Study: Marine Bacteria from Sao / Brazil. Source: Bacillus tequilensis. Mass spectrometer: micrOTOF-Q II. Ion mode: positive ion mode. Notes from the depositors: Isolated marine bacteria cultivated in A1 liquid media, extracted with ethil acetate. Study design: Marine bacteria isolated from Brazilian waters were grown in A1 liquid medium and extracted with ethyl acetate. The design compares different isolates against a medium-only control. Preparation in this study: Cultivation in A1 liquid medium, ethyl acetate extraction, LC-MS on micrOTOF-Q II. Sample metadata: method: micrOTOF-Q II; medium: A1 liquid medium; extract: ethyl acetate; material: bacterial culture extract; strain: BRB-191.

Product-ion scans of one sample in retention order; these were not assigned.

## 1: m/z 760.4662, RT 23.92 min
{760.462, 100.0} | {105.070, 34.6} | {743.432, 28.9} | {744.440, 17.4} | {757.496, 13.3} | {758.481, 12.2} | {343.119, 11.1} | {106.066, 10.9} | {745.446, 7.8} | {307.264, 7.7} | {740.540, 7.0} | {591.443, 6.8} | {743.596, 5.9} | {147.078, 5.8} | {639.367, 5.7} | {335.221, 5.7} | {327.204, 5.5} | {461.266, 5.4} | {370.176, 5.1} | {640.369, 5.0} | {103.063, 4.9} | {121.054, 4.2} | {373.212, 4.1} | {357.199, 4.0} | {458.224, 4.0} | {266.095, 4.0} | {346.179, 4.0} | {308.266, 3.8} | {545.386, 3.8} | {137.085, 3.8} | {285.134, 3.7} | {517.344, 3.7} | {590.419, 3.6} | {557.008, 3.4} | {309.172, 3.3} | {489.288, 3.3}

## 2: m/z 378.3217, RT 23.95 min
{145.119, 100.0} | {376.245, 28.9} | {361.270, 25.9} | {146.144, 22.4} | {95.088, 21.3} | {341.261, 20.9} | {308.260, 20.2} | {102.076, 19.8} | {113.054, 18.6} | {289.212, 18.6} | {126.101, 18.2} | {338.102, 18.2} | {307.857, 17.9} | {109.040, 17.1} | {290.083, 17.1} | {342.289, 16.7} | {121.025, 16.3} | {314.242, 16.3} | {110.069, 16.0} | {316.150, 16.0} | {343.258, 16.0} | {144.070, 15.6} | {359.242, 15.6} | {362.159, 15.6} | {316.230, 15.2} | {271.097, 14.8} | {363.130, 14.8} | {280.222, 14.5} | {308.915, 14.5} | {376.052, 14.5} | {314.117, 14.1} | {318.287, 12.9} | {99.043, 12.5} | {161.146, 12.2} | {345.224, 12.2} | {103.052, 11.4}

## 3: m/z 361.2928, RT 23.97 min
{105.032, 100.0} | {359.290, 26.4} | {341.273, 18.9} | {93.067, 11.7} | {342.094, 10.8} | {119.083, 10.0} | {91.047, 9.6} | {106.063, 8.7} | {316.948, 8.7} | {95.083, 8.3} | {163.107, 8.3} | {204.797, 8.1} | {272.187, 8.1} | {342.259, 8.1} | {97.025, 7.9} | {318.117, 7.7} | {343.262, 7.7} | {341.166, 7.6} | {103.049, 7.4} | {316.183, 6.8} | {324.354, 6.8} | {312.151, 6.4} | {118.067, 6.0} | {110.049, 5.5} | {109.092, 5.3} | {344.263, 5.3} | {115.051, 4.7} | {284.095, 4.7} | {104.933, 4.5} | {269.115, 3.8} | {104.112, 3.6} | {107.957, 3.4} | {145.087, 3.2} | {323.023, 3.2} | {107.131, 2.8} | {278.777, 2.5}

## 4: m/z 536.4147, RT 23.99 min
{307.265, 100.0} | {308.264, 25.7} | {501.378, 12.1} | {325.269, 11.4} | {110.058, 4.8} | {309.273, 4.4} | {534.307, 3.1} | {99.041, 3.1} | {264.242, 3.1} | {95.082, 3.0} | {517.355, 2.9} | {109.102, 2.9} | {263.236, 2.8} | {404.233, 2.8} | {278.222, 2.6} | {97.096, 2.5} | {516.360, 2.4} | {105.071, 2.4} | {502.377, 2.3} | {533.312, 2.2} | {92.052, 2.2} | {323.264, 2.1}

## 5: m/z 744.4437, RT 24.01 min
{744.444, 100.0} | {105.069, 8.2} | {742.523, 5.6} | {533.273, 5.3} | {146.976, 5.0} | {736.512, 4.7} | {456.144, 4.5} | {685.353, 4.4} | {408.142, 4.1} | {412.154, 4.1} | {109.101, 4.1} | {397.292, 4.0} | {339.174, 3.9} | {285.187, 3.8} | {448.200, 3.7} | {353.210, 3.7} | {473.193, 3.6} | {495.270, 3.6} | {686.352, 3.3} | {351.161, 3.3} | {359.092, 3.3} | {103.054, 3.1} | {478.199, 3.0} | {101.057, 2.9} | {591.347, 2.9} | {400.131, 2.9} | {553.232, 2.9} | {399.290, 2.8} | {641.371, 2.8} | {504.289, 2.8} | {107.091, 2.7} | {366.064, 2.7} | {382.024, 2.7} | {525.432, 2.7} | {317.201, 2.6} | {437.351, 2.6}

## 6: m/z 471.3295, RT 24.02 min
{468.444, 100.0} | {315.201, 86.9} | {469.292, 80.4} | {397.348, 62.1} | {437.307, 55.6} | {368.346, 41.2} | {332.222, 38.6} | {106.068, 37.9} | {119.076, 37.3} | {351.244, 37.3} | {329.167, 35.3} | {454.532, 31.4} | {252.194, 29.4} | {303.956, 29.4} | {371.160, 29.4} | {111.073, 28.1} | {402.234, 28.1} | {140.104, 26.8} | {265.152, 26.8} | {270.023, 26.8} | {431.220, 26.8} | {122.050, 26.1} | {331.327, 26.1} | {367.273, 25.5} | {109.106, 24.8} | {359.198, 24.8} | {427.292, 24.8} | {105.090, 24.2} | {399.294, 24.2} | {303.206, 23.5} | {403.161, 23.5} | {411.246, 23.5} | {421.249, 22.9} | {302.126, 22.2} | {334.943, 22.2} | {369.314, 22.2}

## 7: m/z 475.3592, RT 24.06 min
{307.264, 100.0} | {293.200, 36.6} | {343.148, 35.9} | {457.347, 32.7} | {123.029, 27.9} | {110.063, 26.3} | {473.307, 25.9} | {317.195, 24.3} | {319.196, 24.3} | {456.278, 24.3} | {395.298, 23.1} | {109.097, 22.7} | {263.014, 21.9} | {300.147, 21.9} | {135.109, 21.5} | {438.285, 21.1} | {441.337, 21.1} | {119.084, 19.5} | {325.281, 19.5} | {455.345, 19.5} | {383.278, 19.1} | {421.304, 18.3} | {429.272, 18.3} | {382.147, 17.9} | {436.481, 17.9} | {106.062, 17.1} | {123.077, 17.1} | {339.217, 17.1} | {344.233, 17.1} | {353.252, 17.1} | {444.239, 17.1} | {282.221, 16.7} | {332.190, 16.7} | {380.175, 16.7} | {460.335, 16.7} | {351.168, 16.3}

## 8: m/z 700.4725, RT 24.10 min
{563.493, 100.0} | {282.183, 38.3} | {307.264, 34.6} | {685.390, 32.1} | {697.390, 31.2} | {691.942, 30.8} | {325.252, 30.4} | {289.181, 30.0} | {557.259, 30.0} | {269.170, 24.6} | {664.396, 24.6} | {335.251, 24.2} | {385.250, 23.8} | {519.365, 23.8} | {661.387, 23.3} | {170.954, 22.5} | {414.289, 22.5} | {101.056, 21.7} | {427.258, 21.7} | {460.327, 21.7} | {290.127, 21.3} | {344.136, 21.3} | {525.069, 21.3} | {361.212, 20.8} | {111.046, 20.4} | {636.372, 20.4} | {133.093, 20.0} | {441.342, 19.6} | {481.333, 19.6} | {379.293, 19.2} | {295.682, 18.8} | {388.292, 18.8} | {393.438, 18.8} | {411.237, 18.8} | {533.122, 18.8} | {317.693, 18.3}

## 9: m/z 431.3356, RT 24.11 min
{307.266, 100.0} | {411.403, 66.2} | {251.168, 28.6} | {277.125, 28.6} | {274.262, 24.7} | {110.095, 22.9} | {121.058, 22.5} | {298.246, 22.5} | {106.063, 22.1} | {109.087, 22.1} | {142.063, 22.1} | {286.181, 21.6} | {429.318, 21.6} | {267.265, 21.2} | {247.118, 20.8} | {304.243, 20.8} | {257.135, 20.3} | {147.115, 19.9} | {278.150, 19.0} | {291.163, 18.6} | {412.271, 18.6} | {282.199, 18.2} | {358.196, 18.2} | {91.046, 17.7} | {95.076, 17.7} | {97.094, 17.7} | {261.220, 17.7} | {316.343, 17.7} | {343.252, 17.7} | {349.276, 17.7} | {125.101, 17.3} | {279.247, 17.3} | {309.269, 17.3} | {367.056, 17.3} | {119.095, 16.9} | {274.980, 16.5}

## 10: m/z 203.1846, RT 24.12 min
{105.069, 100.0} | {115.059, 72.8} | {95.089, 69.2} | {103.049, 69.2} | {109.111, 52.1} | {96.078, 48.5} | {106.066, 33.7} | {91.052, 31.4} | {116.061, 30.2} | {136.122, 30.2} | {129.071, 23.7} | {113.018, 23.1} | {119.078, 22.5} | {120.083, 19.5} | {130.072, 19.5} | {117.070, 18.9} | {132.059, 17.2} | {66.969, 9.5} | {87.878, 9.5}

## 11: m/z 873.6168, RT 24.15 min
{858.603, 100.0} | {413.283, 97.1} | {857.603, 89.0} | {412.284, 68.0} | {320.241, 30.7} | {319.233, 24.0} | {839.563, 21.0} | {414.279, 18.8} | {402.306, 17.5} | {859.577, 17.5} | {342.185, 17.2} | {133.101, 16.8} | {337.238, 16.2} | {777.478, 15.5} | {338.251, 14.9} | {365.101, 14.9} | {355.282, 14.6} | {491.512, 14.6} | {339.252, 14.2} | {410.242, 13.9} | {509.264, 13.9} | {590.169, 13.9} | {338.099, 13.3} | {101.058, 12.9} | {456.318, 12.9} | {496.254, 12.9} | {622.294, 12.9} | {373.250, 12.6} | {760.473, 12.6} | {821.554, 12.6} | {475.254, 12.3} | {581.182, 12.3} | {445.321, 12.0} | {840.606, 12.0} | {323.246, 11.7} | {388.297, 11.7}

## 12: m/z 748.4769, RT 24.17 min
{748.473, 100.0} | {385.230, 25.7} | {735.491, 18.1} | {746.478, 11.8} | {501.371, 9.1} | {502.363, 9.1} | {386.224, 8.3} | {277.244, 6.9} | {308.260, 6.0} | {535.561, 6.0} | {733.469, 5.7} | {549.414, 5.5} | {289.215, 4.9} | {462.322, 4.9} | {524.885, 4.9} | {323.164, 4.6} | {325.282, 4.6} | {295.675, 4.5} | {311.256, 4.5} | {130.069, 4.5} | {482.372, 4.5} | {339.190, 4.4} | {594.282, 4.4} | {703.310, 4.4} | {311.128, 4.3} | {448.116, 4.3} | {564.078, 4.3} | {104.112, 4.2} | {591.975, 4.2} | {727.037, 4.2} | {270.140, 4.1} | {425.421, 4.1} | {383.246, 4.0} | {184.090, 3.9} | {343.229, 3.9} | {371.253, 3.9}

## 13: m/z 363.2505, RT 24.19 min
{105.066, 100.0} | {119.082, 43.5} | {331.232, 37.3} | {247.131, 23.1} | {121.059, 22.9} | {107.098, 21.3} | {313.223, 20.2} | {95.085, 19.4} | {363.254, 19.4} | {93.065, 18.8} | {113.093, 16.5} | {359.042, 15.4} | {345.153, 15.2} | {117.069, 14.4} | {131.086, 13.5} | {96.090, 11.5} | {159.081, 11.0} | {226.132, 11.0} | {91.046, 10.8} | {123.099, 10.8} | {285.210, 10.4} | {107.046, 10.2} | {111.090, 10.2} | {344.279, 10.0} | {129.061, 9.6} | {144.097, 9.6} | {211.146, 9.4} | {96.039, 9.2} | {108.113, 9.2} | {97.057, 9.0} | {267.096, 9.0} | {327.103, 9.0} | {330.113, 8.8} | {133.112, 8.5} | {155.085, 8.5} | {321.148, 8.5}

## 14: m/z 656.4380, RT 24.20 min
{291.227, 100.0} | {343.129, 82.4} | {121.063, 71.3} | {133.088, 58.2} | {409.271, 46.7} | {317.243, 43.4} | {292.220, 34.4} | {641.360, 34.0} | {654.420, 32.8} | {270.035, 30.3} | {308.737, 29.9} | {606.410, 28.7} | {512.337, 28.3} | {279.180, 27.9} | {321.144, 27.5} | {359.142, 26.6} | {330.734, 26.2} | {489.350, 24.6} | {653.437, 24.6} | {397.248, 24.2} | {567.282, 22.9} | {398.246, 22.5} | {143.106, 22.1} | {357.124, 22.1} | {387.275, 22.1} | {516.265, 22.1} | {619.400, 22.1} | {451.237, 21.7} | {473.266, 21.7} | {142.058, 20.9} | {444.123, 20.9} | {648.089, 20.9} | {261.225, 20.5} | {287.116, 20.5} | {336.137, 20.5} | {339.285, 20.5}

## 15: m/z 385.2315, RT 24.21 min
{385.234, 100.0} | {307.261, 12.0} | {343.129, 11.5} | {95.082, 5.2} | {348.218, 5.2} | {312.274, 4.7} | {351.247, 3.9} | {383.407, 3.5} | {319.240, 3.4} | {105.063, 3.1} | {284.226, 3.1} | {369.182, 3.1} | {306.211, 2.9} | {367.227, 2.8} | {109.106, 2.6} | {321.212, 2.6} | {344.122, 2.6} | {369.305, 2.6} | {275.166, 2.5} | {345.185, 2.5} | {383.281, 2.5} | {301.157, 2.5} | {107.106, 2.4} | {261.185, 2.3} | {324.328, 2.3} | {341.309, 2.3} | {368.268, 2.2} | {305.232, 2.2} | {93.063, 2.1} | {330.302, 2.0} | {366.424, 2.0} | {294.184, 1.9} | {295.237, 1.9} | {313.196, 1.8} | {263.237, 1.7} | {381.222, 1.7}

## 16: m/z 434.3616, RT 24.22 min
{434.360, 100.0} | {110.058, 23.7} | {105.070, 2.5} | {359.272, 1.9} | {285.071, 1.7} | {432.221, 1.7} | {355.135, 1.6} | {292.166, 1.5} | {314.223, 1.5} | {125.026, 1.4} | {383.271, 1.4} | {138.099, 1.4} | {293.149, 1.4} | {422.420, 1.3} | {269.055, 1.3} | {275.193, 1.3} | {340.247, 1.3} | {106.055, 1.2} | {270.013, 1.2} | {280.263, 1.2} | {393.294, 1.2} | {91.048, 1.2} | {117.069, 1.2} | {289.138, 1.2} | {320.096, 1.2} | {118.058, 1.1} | {337.336, 1.1} | {146.061, 1.1} | {277.131, 1.1} | {418.220, 1.1} | {317.247, 1.1} | {420.380, 1.1} | {432.840, 1.1} | {279.130, 1.1} | {93.054, 1.0} | {229.863, 1.0}

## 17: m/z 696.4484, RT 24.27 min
{696.447, 100.0} | {421.226, 21.4} | {184.075, 9.7} | {694.455, 9.0} | {295.189, 7.8} | {399.259, 7.7} | {101.061, 7.0} | {423.263, 6.1} | {301.198, 5.9} | {693.441, 5.8} | {420.293, 5.2} | {541.191, 5.2} | {600.189, 4.8} | {125.000, 4.6} | {123.073, 4.5} | {373.151, 4.5} | {446.353, 4.5} | {678.348, 4.5} | {601.248, 4.4} | {585.377, 4.2} | {311.894, 4.1} | {352.271, 4.1} | {384.148, 4.1} | {383.149, 4.0} | {401.298, 4.0} | {379.259, 3.9} | {422.231, 3.9} | {512.952, 3.9} | {549.229, 3.9} | {647.310, 3.9} | {289.132, 3.7} | {357.264, 3.7} | {403.216, 3.7} | {98.978, 3.6} | {298.168, 3.6} | {319.122, 3.6}

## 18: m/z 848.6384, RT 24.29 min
{421.231, 100.0} | {832.579, 63.1} | {848.632, 58.6} | {117.080, 53.3} | {453.305, 52.0} | {343.139, 51.6} | {349.247, 47.6} | {452.311, 40.9} | {299.251, 37.3} | {330.279, 24.9} | {437.115, 24.9} | {833.592, 24.0} | {520.362, 23.1} | {291.219, 20.4} | {524.415, 20.4} | {640.523, 20.4} | {328.260, 20.0} | {409.288, 19.6} | {465.339, 19.6} | {344.248, 19.1} | {580.146, 18.7} | {152.062, 18.2} | {552.345, 18.2} | {307.086, 17.8} | {291.731, 17.3} | {498.360, 17.3} | {403.250, 16.9} | {713.336, 16.9} | {553.334, 16.4} | {285.233, 16.0} | {287.209, 16.0} | {299.070, 16.0} | {454.405, 16.0} | {756.547, 16.0} | {831.696, 16.0} | {273.213, 15.6}

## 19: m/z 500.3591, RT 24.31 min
{353.220, 100.0} | {482.374, 95.4} | {343.129, 83.1} | {497.337, 59.2} | {464.276, 57.7} | {133.082, 54.6} | {371.242, 54.6} | {103.048, 46.1} | {271.152, 45.4} | {311.122, 44.6} | {400.332, 44.6} | {106.068, 43.8} | {184.230, 43.8} | {291.683, 43.8} | {382.158, 43.8} | {314.133, 43.1} | {439.388, 42.3} | {115.105, 41.5} | {311.244, 40.0} | {105.068, 39.2} | {458.306, 38.5} | {151.104, 37.7} | {255.234, 36.9} | {290.215, 36.9} | {304.136, 36.9} | {406.776, 36.9} | {481.358, 36.9} | {498.310, 36.9} | {102.125, 36.2} | {339.787, 36.2} | {340.128, 36.2} | {299.173, 35.4} | {294.076, 34.6} | {309.201, 34.6} | {104.098, 33.8} | {121.062, 33.1}

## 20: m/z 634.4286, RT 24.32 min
{291.227, 100.0} | {321.154, 92.5} | {292.230, 39.7} | {631.426, 33.4} | {335.246, 31.8} | {397.260, 30.8} | {295.681, 29.8} | {362.167, 27.2} | {339.149, 25.6} | {109.105, 24.9} | {106.073, 24.6} | {121.062, 24.3} | {441.300, 23.9} | {312.225, 22.0} | {341.228, 22.0} | {343.124, 21.0} | {131.081, 20.3} | {363.190, 20.3} | {599.402, 20.0} | {632.310, 19.7} | {137.060, 19.0} | {322.157, 18.7} | {360.268, 18.4} | {107.077, 18.0} | {329.214, 18.0} | {272.136, 17.7} | {340.153, 17.7} | {317.255, 17.4} | {497.344, 17.4} | {618.343, 16.7} | {190.055, 16.4} | {385.240, 16.4} | {502.213, 16.4} | {91.058, 16.1} | {125.110, 15.7} | {133.084, 15.7}

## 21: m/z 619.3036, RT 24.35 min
{321.146, 100.0} | {603.418, 18.7} | {616.445, 13.8} | {322.150, 13.2} | {362.157, 12.1} | {617.431, 11.0} | {130.038, 10.3} | {323.185, 10.3} | {363.242, 10.1} | {553.310, 9.2} | {343.144, 8.5} | {539.296, 8.0} | {338.151, 7.7} | {309.191, 7.6} | {583.978, 7.1} | {603.626, 7.0} | {562.407, 6.8} | {324.169, 6.5} | {367.258, 6.5} | {307.369, 6.2} | {310.092, 6.2} | {472.737, 5.9} | {605.420, 5.9} | {94.070, 5.8} | {273.090, 5.8} | {319.216, 5.8} | {476.130, 5.8} | {579.270, 5.8} | {116.066, 5.7} | {154.047, 5.7} | {313.232, 5.7} | {317.216, 5.7} | {138.095, 5.5} | {299.191, 5.5} | {407.299, 5.5} | {277.064, 5.4}

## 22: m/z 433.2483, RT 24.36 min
{306.280, 100.0} | {415.239, 70.3} | {433.242, 47.4} | {286.181, 28.7} | {307.284, 27.1} | {414.308, 25.4} | {275.115, 21.1} | {396.285, 20.6} | {354.274, 18.7} | {416.249, 15.9} | {397.276, 15.2} | {372.280, 12.6} | {118.065, 11.2} | {272.200, 10.4} | {105.068, 10.2} | {109.099, 8.8} | {257.122, 8.1} | {277.206, 7.9} | {319.263, 7.8} | {287.196, 7.3} | {104.056, 7.2} | {288.204, 7.2} | {370.289, 7.2} | {383.290, 6.8} | {270.131, 6.7} | {283.126, 6.7} | {395.261, 6.7} | {399.222, 6.6} | {107.081, 6.3} | {303.128, 6.0} | {91.067, 5.9} | {431.306, 5.9} | {330.290, 5.8} | {93.048, 5.6} | {133.061, 5.3} | {337.239, 5.3}

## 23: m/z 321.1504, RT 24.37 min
{105.070, 100.0} | {109.092, 85.3} | {93.067, 76.5} | {144.068, 70.6} | {261.099, 61.7} | {304.254, 58.8} | {275.202, 57.4} | {319.211, 57.4} | {305.263, 51.5} | {111.115, 45.6} | {319.120, 39.7} | {263.233, 36.8} | {303.229, 32.4} | {302.263, 30.9} | {149.016, 26.5} | {212.761, 23.5} | {308.857, 23.5} | {283.134, 7.4}

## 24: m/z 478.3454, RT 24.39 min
{343.124, 100.0} | {107.080, 32.7} | {106.058, 31.5} | {91.051, 29.5} | {458.176, 29.5} | {339.165, 29.1} | {432.118, 28.7} | {416.121, 28.3} | {133.082, 27.6} | {475.393, 25.2} | {272.216, 24.0} | {115.052, 22.8} | {359.126, 22.8} | {290.217, 22.0} | {394.114, 20.9} | {391.125, 20.5} | {441.229, 20.5} | {372.201, 19.7} | {110.082, 19.3} | {308.283, 19.3} | {406.117, 19.3} | {301.973, 18.9} | {292.137, 18.5} | {456.348, 18.1} | {327.203, 17.7} | {463.245, 17.7} | {357.127, 17.3} | {430.138, 17.3} | {131.089, 16.9} | {420.233, 16.9} | {427.315, 16.9} | {337.188, 16.5} | {426.342, 15.7} | {338.098, 15.4} | {459.258, 15.4} | {103.073, 15.0}

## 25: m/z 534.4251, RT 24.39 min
{534.431, 100.0} | {307.261, 18.2} | {110.058, 16.2} | {515.354, 15.2} | {403.237, 8.7} | {277.224, 6.0} | {516.361, 6.0} | {404.234, 3.7} | {133.087, 3.7} | {109.095, 3.6} | {321.244, 3.4} | {532.376, 3.4} | {95.085, 2.8} | {532.278, 2.7} | {308.259, 2.7} | {306.121, 2.6} | {517.359, 2.2} | {147.112, 2.0} | {359.204, 1.9} | {471.314, 1.9} | {131.066, 1.7} | {279.209, 1.5} | {278.221, 1.3} | {123.076, 1.3} | {144.086, 1.3} | {479.315, 1.3} | {315.125, 1.2} | {458.333, 1.2} | {457.344, 1.2} | {255.880, 1.2} | {428.143, 1.1} | {492.247, 1.1} | {287.108, 1.1} | {107.082, 1.1} | {177.107, 1.1} | {363.186, 1.1}

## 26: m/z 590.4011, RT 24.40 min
{291.231, 100.0} | {343.123, 100.0} | {311.206, 71.3} | {307.223, 53.2} | {344.137, 50.5} | {294.182, 50.0} | {292.229, 49.5} | {121.061, 46.3} | {327.217, 37.8} | {133.079, 36.7} | {264.257, 36.7} | {125.003, 35.6} | {457.212, 35.1} | {572.387, 33.5} | {363.207, 33.0} | {575.402, 32.4} | {576.307, 32.4} | {432.359, 31.9} | {534.321, 31.9} | {321.243, 30.9} | {431.262, 29.8} | {588.369, 29.8} | {548.865, 29.2} | {263.066, 28.7} | {388.176, 28.7} | {353.246, 28.2} | {364.072, 28.2} | {380.280, 28.2} | {435.259, 28.2} | {517.349, 28.2} | {134.082, 27.1} | {256.124, 27.1} | {343.277, 27.1} | {372.677, 27.1} | {315.109, 25.5} | {295.098, 25.0}

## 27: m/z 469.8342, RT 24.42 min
{277.200, 100.0} | {94.060, 84.5} | {436.304, 77.3} | {452.182, 67.0} | {330.187, 62.9} | {145.097, 59.8} | {347.166, 57.7} | {297.155, 53.6} | {321.231, 50.5} | {406.285, 47.4} | {98.972, 46.4} | {313.087, 46.4} | {360.143, 46.4} | {397.401, 46.4} | {467.391, 46.4} | {117.068, 45.4} | {351.096, 45.4} | {437.297, 45.4} | {429.308, 44.3} | {272.180, 43.3} | {343.289, 43.3} | {365.262, 43.3} | {397.135, 43.3} | {417.233, 43.3} | {449.343, 43.3} | {106.063, 42.3} | {119.081, 42.3} | {135.112, 42.3} | {107.968, 41.2} | {390.919, 41.2} | {435.113, 41.2} | {107.080, 40.2} | {139.097, 39.2} | {289.043, 39.2} | {302.130, 39.2} | {361.191, 39.2}

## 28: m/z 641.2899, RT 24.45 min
{343.133, 100.0} | {344.130, 28.8} | {326.197, 18.1} | {639.460, 17.4} | {638.452, 15.0} | {384.158, 13.0} | {385.157, 10.9} | {110.057, 10.6} | {623.346, 9.9} | {328.285, 9.4} | {533.266, 8.8} | {361.152, 8.0} | {261.152, 7.8} | {350.335, 7.8} | {358.204, 7.6} | {574.914, 7.6} | {345.141, 7.5} | {506.528, 7.4} | {466.145, 7.3} | {523.125, 7.1} | {625.440, 6.9} | {266.121, 6.8} | {296.234, 6.8} | {403.254, 6.6} | {397.384, 6.4} | {109.051, 6.2} | {502.321, 6.2} | {95.077, 6.1} | {363.294, 6.1} | {382.236, 6.1} | {398.337, 6.1} | {114.035, 6.0} | {276.167, 6.0} | {331.158, 6.0} | {410.333, 6.0} | {311.211, 5.7}

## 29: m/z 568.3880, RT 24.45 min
{291.234, 100.0} | {105.065, 60.2} | {343.128, 52.9} | {270.030, 32.3} | {566.401, 23.5} | {335.259, 23.2} | {299.278, 22.5} | {121.074, 21.4} | {357.203, 21.4} | {418.223, 21.0} | {550.346, 21.0} | {461.378, 20.7} | {133.084, 20.3} | {528.372, 20.3} | {548.194, 19.9} | {552.510, 19.9} | {305.233, 19.6} | {312.177, 18.5} | {359.128, 18.5} | {430.180, 18.5} | {311.118, 18.1} | {341.182, 18.1} | {96.053, 17.7} | {429.202, 17.7} | {452.379, 17.7} | {520.352, 17.7} | {117.091, 17.4} | {287.080, 17.4} | {549.224, 17.4} | {455.373, 17.0} | {136.069, 16.7} | {154.091, 16.7} | {317.344, 16.3} | {391.258, 16.3} | {411.260, 16.3} | {551.391, 16.3}

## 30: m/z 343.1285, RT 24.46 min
{343.133, 100.0} | {307.261, 18.0} | {341.265, 17.8} | {295.231, 14.7} | {341.374, 13.6} | {91.047, 12.5} | {269.174, 9.0} | {110.049, 8.6} | {311.217, 8.3} | {303.853, 7.4} | {262.939, 7.2} | {263.232, 7.2} | {107.082, 6.8} | {151.104, 6.8} | {267.195, 6.8} | {268.278, 6.8} | {325.096, 6.8} | {291.237, 6.6} | {323.160, 6.6} | {294.127, 6.2} | {105.072, 5.5} | {141.073, 5.1} | {187.098, 5.0} | {324.218, 5.0} | {326.223, 5.0} | {158.096, 3.9} | {318.952, 3.9} | {327.072, 3.5} | {317.852, 3.3} | {338.959, 2.9} | {293.245, 2.0} | {340.898, 1.8}
